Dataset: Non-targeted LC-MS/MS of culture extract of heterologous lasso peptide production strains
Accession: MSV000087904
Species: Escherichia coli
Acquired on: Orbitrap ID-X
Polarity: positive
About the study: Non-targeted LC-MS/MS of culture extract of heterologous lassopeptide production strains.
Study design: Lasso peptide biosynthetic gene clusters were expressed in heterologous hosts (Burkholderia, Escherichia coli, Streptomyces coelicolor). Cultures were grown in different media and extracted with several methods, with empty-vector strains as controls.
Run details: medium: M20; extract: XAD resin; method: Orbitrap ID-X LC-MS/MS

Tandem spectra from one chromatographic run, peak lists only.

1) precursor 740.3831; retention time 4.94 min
strong (>30%): 212.108 229.161 440.263
medium (5-30%): 86.098 167.086 184.113 195.081 212.083 229.132 244.136 273.152 309.156 343.207
weak (<5%): 89.062 116.073 125.074 160.064 183.154 229.120 264.141 301.147 326.179 377.230 423.236 440.187

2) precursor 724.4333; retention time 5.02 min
strong (>30%): 89.061 103.040 133.088
medium (5-30%): 87.045 131.072 147.067 177.115 298.182 397.253 510.339
weak (<5%): 86.098 103.077 117.093 163.099 169.136 175.099 183.152 191.095 197.132 199.111 207.127 215.143 235.122 244.134 296.203 492.327

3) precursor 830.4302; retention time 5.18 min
strong (>30%): 217.134 227.103 344.182 588.302
medium (5-30%): 144.102 199.108 215.139 229.119 243.134 245.129 340.186 487.255 491.249 830.434
weak (<5%): 120.081 141.102 171.076 189.087 226.156 247.129 326.171 459.259 471.225 659.340

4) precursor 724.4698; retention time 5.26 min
strong (>30%): 89.061 133.088
medium (5-30%): 87.045 177.115
weak (<5%): 101.061 103.077 117.093 129.093 131.072 147.104 175.100 221.142 283.177

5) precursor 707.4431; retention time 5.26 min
strong (>30%): 89.062 133.089
medium (5-30%): 87.046 89.055 116.073 133.076 177.117 186.128
weak (<5%): 86.098 87.039 101.062 110.074 127.090 131.073 141.106 147.105 155.085 169.101 175.101 183.154 211.150 221.144 229.160 284.132 543.317 600.852

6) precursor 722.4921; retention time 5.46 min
strong (>30%): 89.061 133.088
medium (5-30%): 87.045 101.061 103.077 147.104 177.115
weak (<5%): 86.098 129.093 131.072 175.100 191.131 221.142 229.159 235.158 323.212 609.288 677.445

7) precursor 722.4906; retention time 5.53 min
strong (>30%): 89.061 133.088
medium (5-30%): 87.045 177.115
weak (<5%): 101.061 103.077 129.093 131.072 147.104 175.100 191.131 221.142 235.158

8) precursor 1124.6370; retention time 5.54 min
strong (>30%): 583.325 781.461 926.499
medium (5-30%): 120.081 217.134 245.129 342.182 344.183 358.213 427.272 455.267 472.293 486.272 555.330 653.403 682.393 1124.634
weak (<5%): 126.055 167.118 195.113 199.108 227.103 229.119 233.165 375.240 425.220 453.214 454.231 554.335 566.299 654.399 753.467 809.419 827.430 829.446 909.472

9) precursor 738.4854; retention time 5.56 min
strong (>30%): 89.062 133.089
medium (5-30%): 87.046 89.055 101.062 103.078 131.073 133.076 147.105 177.117
weak (<5%): 87.039 129.094 175.101 191.133 221.144

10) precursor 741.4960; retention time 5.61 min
strong (>30%): 89.061 133.088
medium (5-30%): 87.045 90.064 91.065 134.092 135.093 177.115 183.152 497.325
weak (<5%): 86.061 86.098 88.049 101.061 103.077 131.072 147.104 155.084 175.099 178.119 179.120 217.138 227.106 229.159 230.118 338.232 366.228 496.323

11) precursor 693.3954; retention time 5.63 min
strong (>30%): 433.248 580.318 693.403
medium (5-30%): 89.060 336.193 382.179 534.311
weak (<5%): 133.087 495.264 580.213

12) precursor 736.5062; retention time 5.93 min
strong (>30%): 89.061 133.088
medium (5-30%): 87.045 101.061 103.077 147.104 177.115 229.159
weak (<5%): 90.064 129.093 131.072 175.100 183.153 191.131 221.142 230.162 235.158 564.518 691.460

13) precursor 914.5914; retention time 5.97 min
strong (>30%): 133.087
medium (5-30%): 131.071 134.090 135.092 175.098 177.114 178.117
weak (<5%): 101.060 103.076 117.092 120.081 129.091 132.074 147.103 179.118 191.129 221.140 235.156 899.568

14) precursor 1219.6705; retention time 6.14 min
strong (>30%): 1219.674
medium (5-30%): 1062.564 1106.589 1175.646
weak (<5%): 481.245 532.289 576.312 580.316 594.325 620.337 629.365 631.357 647.354 675.382 693.398 719.408 747.405 774.410 776.435 818.433 833.459 871.469 889.521 915.497 946.540 959.522 972.549 1016.560 1018.539 1044.573 1060.581 1131.622

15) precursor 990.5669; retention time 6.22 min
strong (>30%): 833.463 946.547 990.573
medium (5-30%): 446.279 686.392 877.489
weak (<5%): 110.059 347.209 382.179 474.275 481.248 490.306 495.264 580.318 589.339 594.334 693.402 730.421 776.440 787.456 792.472 815.453 831.482 832.480 859.478 889.524 972.563

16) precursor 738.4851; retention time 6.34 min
strong (>30%): 89.062 133.089
medium (5-30%): 87.046 89.055 101.062 133.076 147.105 177.116
weak (<5%): 87.039 103.041 103.078 117.057 129.094 131.073 175.101 191.132 221.144

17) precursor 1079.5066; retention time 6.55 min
strong (>30%): 551.247 552.251
medium (5-30%): 245.113 251.136 305.089 323.100 420.154 421.156 438.163 439.166 533.236 534.239
weak (<5%): 252.139 306.092 324.102 505.242 506.245 583.326 827.433 828.434

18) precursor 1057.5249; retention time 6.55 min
strong (>30%): 227.119 255.114 283.109
medium (5-30%): 229.156 245.114 380.163 583.325
weak (<5%): 103.039 120.081 130.066 169.134 183.150 217.134 246.117 255.081 255.144 283.144 308.197 342.184 493.244 511.255 584.328 827.436 828.438 1032.598 1033.613

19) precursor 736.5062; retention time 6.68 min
strong (>30%): 89.061 133.088
medium (5-30%): 87.045 101.061 103.077 147.104 177.115 191.131 205.148
weak (<5%): 87.082 103.041 117.093 129.093 131.073 131.109 145.089 161.120 235.159 249.175

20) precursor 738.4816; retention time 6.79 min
strong (>30%): 89.061 133.088
medium (5-30%): 87.045 90.064 101.061 103.077 134.091 147.104 177.115
weak (<5%): 117.093 129.093 131.073 148.107 191.131 221.143

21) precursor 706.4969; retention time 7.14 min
strong (>30%): 89.061 103.077 133.088
medium (5-30%): 87.045 101.061 147.104 161.120 177.115 191.131 205.147
weak (<5%): 85.066 87.082 90.064 103.040 115.077 117.093 129.093 131.072 145.088 249.175 263.190

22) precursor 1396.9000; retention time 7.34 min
strong (>30%): 133.087
medium (5-30%): 129.092 131.071 147.103 175.098 177.114 221.141 1396.911
weak (<5%): 127.076 131.108 145.087 191.130 219.124 235.155 239.151 265.168 283.178 309.195 323.209

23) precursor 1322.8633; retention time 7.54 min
strong (>30%): 133.086
medium (5-30%): 129.091 131.070 147.101 175.096 177.112 191.127 221.138 1322.859
weak (<5%): 117.091 127.075 145.086 173.117 189.112 235.154 239.149 279.181 283.176 297.191 323.207

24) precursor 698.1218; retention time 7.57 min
strong (>30%): 87.045 89.061 133.088
medium (5-30%): 90.064 101.061 102.069 124.083 129.093 177.115
weak (<5%): 85.066 103.077 109.077 113.061 117.093 131.072 134.091 146.096 147.104 191.131 221.143

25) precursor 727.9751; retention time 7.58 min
strong (>30%): 89.061 133.088
medium (5-30%): 87.045 101.061 102.069 147.104 177.115
weak (<5%): 85.066 90.064 103.077 109.077 117.093 124.082 129.093 131.072 134.091 146.096 191.131 221.142

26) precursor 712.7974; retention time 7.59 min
strong (>30%): 87.045 89.061 133.088
medium (5-30%): 101.061 102.069 117.093 124.083 129.093 177.115
weak (<5%): 85.066 90.064 103.077 109.077 113.061 127.077 131.072 134.091 146.096 147.104 173.121 175.099 221.142

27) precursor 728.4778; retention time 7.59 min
strong (>30%): 89.061 133.088
medium (5-30%): 87.045 101.061 129.093 147.104 177.115
weak (<5%): 85.066 90.064 102.069 103.077 117.093 124.082 127.077 131.072 134.092 175.100 191.131 221.143 235.159

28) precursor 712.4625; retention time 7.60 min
strong (>30%): 87.045 89.061 133.088
medium (5-30%): 101.061 102.069 117.093 124.082 131.072 177.115 221.142
weak (<5%): 85.066 90.064 109.077 113.061 127.077 129.093 146.096 147.104 168.110 175.100 191.131

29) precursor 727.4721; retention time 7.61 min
strong (>30%): 87.045 89.061 133.088
medium (5-30%): 101.061 102.069 124.083 177.115
weak (<5%): 85.066 90.064 103.077 109.077 113.061 117.093 127.077 129.093 131.072 134.092 146.096 147.104 175.100 191.131 221.143 235.159

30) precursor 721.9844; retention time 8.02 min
strong (>30%): 87.046 89.062 133.089
medium (5-30%): 87.039 89.055 101.062 102.070 117.094 129.094 177.116
weak (<5%): 85.067 90.065 103.078 109.078 124.083 127.078 131.073 131.092 134.092 146.097 147.105 173.121 175.101 175.119 191.132 206.138 221.144 235.160

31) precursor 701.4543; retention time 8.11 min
strong (>30%): 87.045 89.061 133.088
medium (5-30%): 101.061 102.069 117.093 124.083 129.093 177.115
weak (<5%): 85.066 90.064 103.077 113.061 127.077 131.072 134.091 146.096 147.104 168.110 173.120 175.099 191.131 221.142

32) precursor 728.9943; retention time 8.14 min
strong (>30%): 87.045 89.061 133.088
medium (5-30%): 101.061 102.069 103.040 103.077 129.093 147.104 177.115 191.131
weak (<5%): 85.066 90.064 109.077 117.093 124.083 127.077 131.072 134.092 146.096 173.120 175.100 221.142

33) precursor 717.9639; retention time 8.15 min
strong (>30%): 87.045 89.061 133.088
medium (5-30%): 101.061 102.069 117.093 124.083 129.093 177.115 221.143
weak (<5%): 85.066 90.064 103.077 109.077 113.061 115.077 127.078 131.072 134.091 146.096 147.104 155.101 175.099 283.180

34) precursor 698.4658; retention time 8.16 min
strong (>30%): 87.045 89.061 133.088
medium (5-30%): 101.061 129.093 147.104 177.115
weak (<5%): 85.066 90.064 102.069 103.040 103.077 109.077 117.093 124.082 127.077 131.072 131.091 134.092 146.096 173.120 191.131 221.143

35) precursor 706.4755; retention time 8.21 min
strong (>30%): 87.046 89.062 133.089
medium (5-30%): 85.067 87.039 89.055 101.062 102.070 103.078 129.094 133.076 147.105 177.116
weak (<5%): 87.064 90.065 109.078 117.094 124.083 127.078 131.073 131.091 134.093 146.097 173.121 175.101 191.132 221.144 235.160

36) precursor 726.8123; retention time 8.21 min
strong (>30%): 87.045 89.061 133.088
medium (5-30%): 85.066 101.061 102.069 109.077 117.093 124.083 129.093 177.115
weak (<5%): 90.064 103.077 113.062 127.077 131.073 131.091 134.091 146.096 147.104 153.104 173.120 175.100 191.131 221.143 235.158

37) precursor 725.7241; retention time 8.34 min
strong (>30%): 87.045 89.061 133.088
medium (5-30%): 101.061 102.069 117.093 124.083 129.093 177.115
weak (<5%): 85.066 90.064 103.040 103.077 109.077 113.061 115.077 127.077 131.072 134.091 146.096 147.104 168.110 173.120 175.100 191.131 221.142

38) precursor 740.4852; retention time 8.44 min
strong (>30%): 87.046 89.062 133.089
medium (5-30%): 87.039 89.055 101.062 102.070 117.094 129.094 133.076 177.116
weak (<5%): 85.067 90.065 103.078 109.078 113.062 115.078 124.083 127.078 131.073 131.092 134.093 146.097 147.105 173.121 175.101 191.133 221.144 235.160

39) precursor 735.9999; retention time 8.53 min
strong (>30%): 87.045 89.061 133.088
medium (5-30%): 101.061 102.069 129.093 147.104 177.115
weak (<5%): 85.066 90.064 103.077 109.077 113.062 117.093 124.083 127.078 131.072 131.109 134.091 173.121 191.131 221.143

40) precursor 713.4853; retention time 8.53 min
strong (>30%): 87.045 89.061 133.088
medium (5-30%): 101.061 102.069 117.093 124.083 129.093 177.115
weak (<5%): 85.066 87.064 90.065 103.077 109.077 113.061 127.077 131.072 134.091 146.096 147.104 173.120 175.100 191.131 221.143 235.159
